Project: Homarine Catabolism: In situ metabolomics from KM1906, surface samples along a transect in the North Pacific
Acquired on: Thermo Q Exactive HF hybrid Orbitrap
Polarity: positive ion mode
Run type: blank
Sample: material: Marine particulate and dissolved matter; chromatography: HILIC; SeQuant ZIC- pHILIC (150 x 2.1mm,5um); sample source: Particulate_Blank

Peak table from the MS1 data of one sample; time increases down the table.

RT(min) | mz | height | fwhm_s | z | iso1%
20.79 | 184.170 | 4.3e4 | 30 | - | -
20.79 | 123.396 | 3.0e4 | 15 | - | -
20.79 | 398.968 | 2.9e4 | 14 | - | -
20.79 | 211.097 | 2.8e4 | 15 | - | -
20.81 | 227.240 | 4.4e4 | 49 | - | -
20.81 | 100.040 | 2.6e4 | 7 | - | -
20.81 | 242.996 | 2.4e4 | 11 | - | -
20.81 | 105.074 | 2.3e4 | 12 | - | -
20.82 | 175.990 | 3.7e4 | 13 | - | -
20.82 | 199.169 | 3.7e4 | 68 | - | -
20.82 | 161.041 | 3.5e4 | 11 | - | -
20.82 | 297.049 | 3.0e4 | 5 | - | -
20.82 | 112.076 | 2.9e4 | 13 | - | -
20.82 | 246.099 | 2.7e4 | 8 | - | -
20.84 | 199.180 | 4.0e4 | 92 | - | -
20.84 | 416.979 | 2.7e4 | 5 | - | -
20.84 | 89.060 | 2.5e4 | 15 | - | -
20.84 | 229.199 | 2.3e4 | 12 | - | -
20.85 | 96.056 | 4.5e4 | 13 | - | -
20.85 | 99.067 | 3.5e4 | 46 | - | -
20.85 | 439.995 | 2.9e4 | 6 | - | -
20.87 | 500.949 | 4.4e4 | 39 | - | -
20.87 | 341.104 | 3.7e4 | 21 | - | -
20.87 | 104.107 | 3.3e4 | 24 | - | -
20.87 | 261.006 | 3.2e4 | 9 | - | -
20.87 | 81.521 | 3.0e4 | 19 | - | -
20.87 | 116.953 | 2.6e4 | 12 | - | -
20.88 | 289.984 | 3.9e4 | 12 | - | -
20.88 | 230.085 | 3.1e4 | 14 | - | -
20.88 | 110.060 | 3.1e4 | 5 | - | -
20.88 | 343.295 | 3.1e4 | 9 | - | -
20.88 | 108.045 | 3.0e4 | 19 | - | -
20.88 | 136.000 | 2.9e4 | 11 | - | -
20.90 | 118.123 | 4.1e4 | 73 | - | -
20.90 | 91.051 | 2.7e4 | 12 | - | -
20.91 | 415.982 | 3.7e4 | 27 | - | -
20.93 | 272.143 | 4.0e4 | 23 | - | -
20.93 | 128.019 | 2.8e4 | 10 | - | -
20.95 | 77.039 | 6.8e4 | 8 | - | -
20.95 | 257.933 | 3.9e4 | 24 | - | -
